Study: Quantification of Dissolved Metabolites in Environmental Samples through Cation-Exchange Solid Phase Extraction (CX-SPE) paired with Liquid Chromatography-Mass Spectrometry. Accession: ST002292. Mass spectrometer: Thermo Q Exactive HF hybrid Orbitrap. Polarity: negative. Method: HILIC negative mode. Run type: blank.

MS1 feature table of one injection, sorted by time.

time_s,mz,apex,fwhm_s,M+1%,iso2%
341,138.067,1.5e5,22,-,-
341,96.056,1.5e5,12,-,-
341,149.046,1.5e5,5,-,-
341,189.078,1.4e5,10,-,-
341,198.078,1.4e5,11,-,-
341,162.067,1.3e5,13,-,-
341,134.072,1.3e5,5,-,-
341,162.078,1.2e5,5,-,-
341,97.040,1.2e5,27,-,-
341,121.040,1.2e5,5,-,-
341,108.019,1.1e5,7,-,-
341,161.083,1.0e5,10,-,-
341,200.094,9.8e4,7,-,-
341,210.079,9.3e4,9,-,-
341,225.090,9.3e4,9,-,-
341,228.034,7.5e4,13,-,-
341,160.062,7.5e4,6,-,-
341,164.082,6.4e4,7,-,-
341,204.089,6.2e4,6,-,-
341,122.071,5.4e4,17,-,-
341,110.043,5.3e4,6,-,-
341,79.029,5.3e4,6,-,-
341,139.051,4.7e4,5,-,-
341,135.030,4.6e4,20,-,-
341,99.055,4.5e4,51,-,-
341,225.077,4.4e4,68,-,-
341,176.083,4.3e4,11,-,-
342,172.122,7.6e4,14,-,-
342,99.044,4.7e4,40,-,-
344,258.045,1.1e5,15,-,-
344,126.904,5.2e4,21,-,-
345,117.045,4.5e4,9,-,-
346,183.008,1.2e5,21,-,-
346,194.940,6.8e4,78,-,-
347,79.956,2.2e5,11,-,-
347,61.036,5.3e4,5,-,-
347,170.046,4.2e4,23,-,-
348,174.078,1.1e5,12,-,-
348,123.067,8.5e4,5,-,-
348,194.013,6.1e4,16,-,-
351,293.177,1.1e5,88,-,-
351,212.874,4.4e4,21,-,-
352,206.013,2.4e5,17,-,-
352,239.141,1.3e5,164,-,-
352,224.013,8.9e4,79,-,-
352,157.086,4.6e4,65,-,-
352,127.075,4.3e4,17,-,-
354,89.013,1.6e5,6,-,-
354,61.017,7.8e4,25,-,-
354,158.047,7.1e4,25,-,-
354,158.072,6.9e4,24,-,-
354,194.506,5.3e4,29,-,-
354,146.055,4.8e4,16,-,-
355,90.009,2.2e5,7,-,-
355,133.040,1.0e5,6,-,-
355,144.056,2.1e5,7,-,-
355,135.067,1.7e5,7,-,-
355,146.072,1.6e5,7,-,-
355,173.083,1.5e5,13,-,-
355,116.024,1.2e5,7,-,-
355,190.073,1.0e5,14,-,-
355,156.056,8.3e4,7,-,-
355,228.089,6.3e4,28,-,-
355,148.062,5.9e4,7,-,-
355,237.090,5.2e4,19,-,-
356,216.089,9.5e4,13,-,-
356,233.155,5.8e4,27,-,-
357,114.935,3.5e5,5,-,-
357,194.004,2.4e5,28,-,-
357,171.102,6.5e4,49,-,-
357,158.126,4.6e4,55,-,-
357,212.019,4.5e4,14,-,-
360,134.020,2.1e5,15,-,-
360,244.029,8.2e4,14,-,-
360,239.106,6.3e4,7,-,-
360,239.093,4.8e4,13,-,-
360,201.089,4.6e4,11,-,-
360,168.030,4.4e4,62,-,-
361,228.205,4.7e4,7,-,-
361,61.027,4.3e4,9,-,-
362,201.998,1.9e5,15,-,-
362,94.991,1.4e5,12,-,-
362,122.967,1.4e5,44,-,-
362,167.053,1.3e5,15,-,-
362,254.104,4.2e4,49,-,-
363,201.006,3.3e5,13,12,-
363,122.035,1.6e5,11,-,-
363,161.035,6.5e4,21,-,-
363,160.062,6.5e4,19,-,-
363,160.076,4.6e4,7,-,-
363,184.001,4.4e4,23,-,-
363,135.030,4.3e4,4,-,-
366,221.984,1.1e5,13,-,-
366,411.091,6.7e4,12,-,-
366,166.014,4.9e4,62,-,-
366,211.280,4.7e4,20,-,-
367,168.495,1.1e5,21,-,-
367,127.039,5.0e4,9,-,-
368,328.156,4.9e4,45,-,-
368,137.046,4.3e4,24,-,-
370,221.155,5.5e4,40,-,-
370,61.027,4.4e4,20,-,-
371,87.008,2.0e5,167,-,-
371,242.177,1.3e5,88,-,-
371,215.998,6.1e4,16,-,-
372,94.962,4.7e4,27,-,-
373,144.056,1.8e5,5,-,-
373,146.072,1.6e5,16,-,-
373,172.062,1.6e5,5,-,-
373,125.899,6.7e4,59,-,-
373,174.067,6.3e4,10,-,-
373,227.105,5.3e4,26,-,-
373,201.089,4.9e4,47,-,-
373,155.035,4.7e4,31,-,-
373,252.101,4.5e4,15,-,-
373,158.054,4.2e4,10,-,-
374,202.991,2.3e5,34,-,-
374,122.035,1.5e5,10,-,-
374,153.981,7.7e4,14,-,-
374,378.146,5.1e4,67,-,-
374,306.069,4.8e4,13,-,-
374,146.500,7.7e4,17,-,-
374,61.036,4.7e4,30,-,-
374,134.972,4.5e4,19,-,-
376,79.956,2.9e5,26,-,-
377,226.018,1.4e5,20,-,-
377,205.509,8.5e4,20,-,-
377,241.997,5.1e4,23,-,-
377,144.066,4.4e4,34,-,-
378,137.024,6.6e4,21,-,-
378,128.034,6.2e4,60,-,-
378,166.018,5.1e4,16,-,-
378,326.189,4.7e4,26,-,-
379,191.511,5.2e4,25,-,-
379,206.005,4.9e4,19,-,-
379,275.093,4.7e4,29,-,-
381,132.867,1.0e5,118,-,-
381,84.044,5.4e4,58,-,-
382,134.046,4.8e4,8,-,-
382,199.007,4.6e4,68,-,-
383,131.036,3.5e5,16,-,-
383,186.078,2.9e5,11,-,-
383,110.035,2.9e5,12,-,-
383,122.035,2.6e5,8,-,-
383,188.004,2.1e5,20,22,-
383,123.067,1.6e5,6,-,-
383,134.072,1.6e5,10,-,-
383,108.019,1.6e5,6,-,-
383,120.045,1.2e5,18,-,-
383,94.029,1.1e5,7,-,-
383,210.060,1.1e5,34,-,-
383,69.008,9.6e4,9,-,-
383,188.094,8.9e4,12,-,-
383,111.019,8.2e4,9,-,-
383,104.024,8.2e4,9,-,-
383,117.045,7.5e4,7,-,-
383,191.094,6.9e4,21,-,-
383,188.057,6.8e4,12,-,-
383,84.019,6.6e4,19,-,-
383,229.063,6.5e4,147,-,-
383,237.090,6.1e4,10,-,-
383,140.046,5.8e4,18,-,-
383,79.029,5.5e4,19,-,-
383,212.019,5.4e4,34,-,-
383,134.059,5.4e4,8,-,-
383,203.094,5.2e4,7,-,-
383,146.055,5.0e4,5,-,-
383,211.074,4.9e4,9,-,-
383,138.030,4.8e4,16,-,-
383,125.071,4.7e4,9,-,-
383,149.083,4.7e4,9,-,-
383,176.986,4.5e4,13,-,-
383,147.019,4.3e4,55,-,-
383,61.004,4.3e4,11,-,-
383,159.030,4.2e4,49,-,-
384,224.093,6.2e4,38,-,-
385,101.023,1.1e5,63,-,-
385,151.062,5.5e4,11,-,-
385,187.073,4.7e4,10,-,-
385,150.030,4.4e4,14,-,-
386,113.035,1.0e5,72,-,-
386,152.046,5.9e4,9,-,-
386,136.862,4.4e4,22,-,-
387,288.910,4.6e4,35,-,-
388,191.009,3.0e5,27,-,-
388,127.076,4.5e4,37,-,-
388,243.088,4.5e4,16,-,-
389,172.991,3.0e5,12,-,-
389,227.663,4.4e4,47,-,-
390,254.013,3.1e5,18,13,-
390,162.960,6.6e4,41,-,-
392,114.935,3.3e5,13,-,-
392,238.128,6.7e4,92,-,-
392,219.008,4.3e4,15,-,-
393,122.967,1.6e5,37,-,-
393,188.939,7.5e4,65,-,-
393,244.029,7.4e4,15,-,-
393,61.027,4.7e4,11,-,-
394,79.956,2.7e5,15,-,-
394,149.060,1.1e5,24,-,-
394,137.035,1.0e5,29,-,-
394,174.954,9.5e4,39,-,-
394,110.939,5.7e4,32,-,-
394,170.082,4.7e4,43,-,-
395,173.002,8.1e4,10,-,-
395,214.018,4.4e4,15,-,-
396,185.045,8.2e4,69,-,-
396,107.060,8.2e4,20,-,-
398,193.050,3.3e5,25,-,-
399,272.019,1.5e5,79,-,-
400,122.035,2.1e5,14,-,-
400,108.019,1.2e5,5,-,-
400,189.078,1.1e5,9,-,-
400,202.073,9.8e4,20,-,-
400,96.008,8.1e4,43,-,-
400,158.047,5.8e4,17,-,-
400,139.051,5.2e4,18,-,-
401,163.062,2.8e5,9,-,-
401,175.062,1.7e5,28,-,-
401,173.083,1.4e5,19,-,-
401,123.067,9.4e4,7,-,-
401,160.051,9.1e4,20,-,-
401,183.067,9.0e4,9,-,-
401,119.024,8.3e4,15,-,-
401,142.040,6.1e4,27,-,-
401,203.094,5.9e4,26,-,-
401,179.057,4.9e4,12,-,-
401,146.046,4.6e4,17,-,-
401,199.062,4.4e4,34,-,-
402,214.081,1.5e5,151,-,-
402,167.053,1.4e5,34,-,-
402,210.078,9.3e4,31,-,-
402,112.040,4.7e4,36,-,-
402,215.093,4.6e4,28,-,-
402,180.033,4.2e4,17,-,-
403,119.061,9.9e4,9,-,-
403,189.496,7.3e4,6,-,-
403,251.105,4.3e4,21,-,-
403,242.105,4.2e4,17,-,-
404,114.935,3.2e5,6,-,-
404,232.925,1.5e5,41,-,-
404,312.012,7.9e4,36,-,-
404,229.018,4.4e4,26,-,-
404,135.042,4.2e4,12,-,-
405,186.078,2.0e5,21,-,-
405,164.046,6.3e4,28,-,-
405,229.085,5.1e4,18,-,-
406,156.066,7.0e4,89,-,-
406,243.088,4.2e4,23,-,-
407,157.025,2.3e5,12,-,-
407,183.983,2.1e5,11,-,-
407,173.957,1.4e5,73,-,-
407,155.946,6.6e4,41,-,-
408,188.994,3.0e5,23,-,-
408,248.055,8.7e4,86,-,-
408,184.002,7.4e4,18,-,-
408,156.944,4.5e4,12,-,-
408,170.101,4.4e4,52,-,-
408,286.913,8.4e4,60,-,-
408,161.002,7.8e4,10,-,-
408,269.104,4.3e4,18,-,-
409,167.053,1.3e5,13,-,-
409,198.079,1.3e5,10,-,-
409,197.999,7.0e4,34,-,-
409,288.059,5.8e4,181,-,-
409,162.030,4.5e4,18,-,-
410,138.067,2.0e5,9,-,-
410,96.984,2.0e5,91,-,-
410,90.009,1.6e5,9,-,-
410,144.056,1.6e5,10,-,-
410,97.040,1.4e5,42,-,-
410,161.083,1.2e5,10,-,-
410,125.035,1.1e5,37,-,-
410,135.056,8.4e4,16,-,-
410,108.039,7.5e4,25,-,-
410,76.987,6.8e4,8,-,-
410,152.046,6.4e4,30,-,-
410,138.030,4.3e4,8,-,-
410,150.030,4.3e4,15,-,-
411,198.989,6.1e4,13,-,-
411,242.013,4.5e4,13,-,-
412,147.029,6.0e4,13,-,-
413,93.008,1.6e5,27,-,-
413,98.035,4.8e4,8,-,-
414,139.998,2.0e5,11,-,-
414,165.078,6.7e4,8,-,-
414,84.019,5.4e4,12,-,-
414,211.074,5.1e4,9,-,-
414,84.027,5.1e4,12,-,-
416,65.997,1.8e5,26,-,-
416,146.072,1.6e5,10,-,-
416,67.029,1.4e5,6,-,-
416,69.008,9.4e4,8,-,-
416,146.035,9.0e4,13,-,-
416,123.019,6.5e4,6,-,-
416,187.098,5.2e4,42,-,-
416,146.054,4.7e4,11,-,-
417,136.040,1.9e5,13,-,-
417,240.516,9.5e4,14,-,-
417,139.014,5.8e4,17,-,-
417,374.970,5.4e4,11,-,-
418,114.935,3.5e5,29,-,-
418,189.491,3.1e5,18,28,-
418,118.029,1.4e5,14,-,-
418,283.985,1.0e5,11,-,-
418,167.002,8.6e4,12,-,-
418,181.991,8.3e4,13,-,-
418,136.942,6.6e4,12,-,-
418,167.836,5.5e4,22,-,-
418,103.039,5.0e4,28,-,-
418,283.629,4.7e4,50,-,-
418,94.997,4.6e4,66,-,-
418,436.166,4.6e4,14,-,-
419,422.995,3.3e5,11,-,-
419,459.066,2.5e5,9,28,-
419,155.988,1.3e5,13,-,-
419,119.034,1.3e5,21,-,-
419,156.996,1.3e5,13,-,-
419,84.008,1.0e5,101,-,-
419,61.027,9.1e4,13,-,-
419,61.036,9.0e4,18,-,-
419,190.489,7.1e4,8,-,-
420,389.047,1.6e5,17,-,-
420,167.053,1.6e5,6,-,-
420,304.204,1.3e5,13,-,-
420,304.193,9.4e4,13,-,-
420,718.129,5.8e4,6,-,-
420,444.977,5.8e4,11,-,-
420,239.995,5.0e4,9,-,-
420,239.113,4.8e4,34,-,-
420,455.056,4.6e4,12,-,-
421,401.013,2.5e5,9,20,-
421,227.658,8.0e4,19,-,-
421,670.155,7.8e4,12,-,-
421,167.993,5.7e4,7,-,-
421,92.032,5.6e4,5,-,-
421,212.133,4.9e4,63,-,-
421,158.126,4.7e4,21,-,-
422,200.734,1.0e5,12,-,-
422,222.988,8.6e4,11,-,-
422,61.004,8.1e4,29,-,-
422,423.998,6.4e4,7,-,-
422,310.131,5.5e4,27,-,-
422,284.981,5.5e4,23,-,-
422,61.009,5.2e4,29,-,-
422,100.960,4.9e4,79,-,-
422,99.044,4.6e4,11,-,-
422,373.968,3.3e5,15,-,-
422,93.034,2.8e5,19,-,-
422,68.013,2.8e5,7,-,-
422,122.035,2.4e5,6,-,-
422,61.115,2.4e5,15,-,-
422,175.062,2.3e5,4,-,-
422,173.083,1.5e5,6,-,-
422,190.073,1.3e5,19,-,-
422,134.072,1.3e5,6,-,-
422,116.024,1.1e5,11,-,-
422,202.073,9.9e4,7,-,-
422,133.040,9.4e4,20,-,-
422,199.274,9.2e4,12,-,-
422,227.654,8.6e4,11,-,-
422,225.089,8.1e4,16,-,-
422,210.078,7.8e4,10,-,-
422,174.078,6.6e4,7,-,-
422,634.083,6.4e4,12,-,-
422,152.002,5.6e4,24,-,-
422,151.062,4.8e4,10,-,-
422,120.019,4.7e4,14,-,-
422,95.060,4.1e4,50,-,-
423,261.977,2.1e5,15,-,-
423,225.114,1.8e5,14,-,-
423,66.009,1.8e5,17,-,-
423,96.056,1.3e5,5,-,-
423,199.949,1.2e5,15,-,-
423,451.946,1.1e5,16,-,-
423,67.029,1.0e5,11,-,-
423,149.986,8.8e4,9,-,-
423,305.013,6.3e4,25,-,-
423,69.008,5.7e4,7,-,-
424,166.014,7.6e4,24,-,-
424,134.894,6.6e4,27,-,-
424,110.939,6.1e4,16,-,-
424,243.088,5.6e4,8,-,-
424,148.062,5.6e4,13,-,-
424,139.975,5.2e4,16,-,-
424,94.962,4.9e4,33,-,-
424,88.987,4.9e4,74,-,-
424,211.074,4.7e4,9,-,-
425,61.017,2.0e5,15,-,-
425,191.009,1.2e5,24,-,-
425,183.526,9.3e4,15,-,-
425,257.962,6.8e4,18,-,-
425,169.834,6.5e4,21,-,-
425,413.087,6.3e4,12,-,-
425,212.018,5.5e4,83,-,-
425,421.170,4.8e4,54,-,-
426,258.045,2.0e5,10,-,-
426,189.981,1.5e5,10,-,-
427,61.004,9.3e4,18,-,-
427,169.053,7.0e4,111,-,-
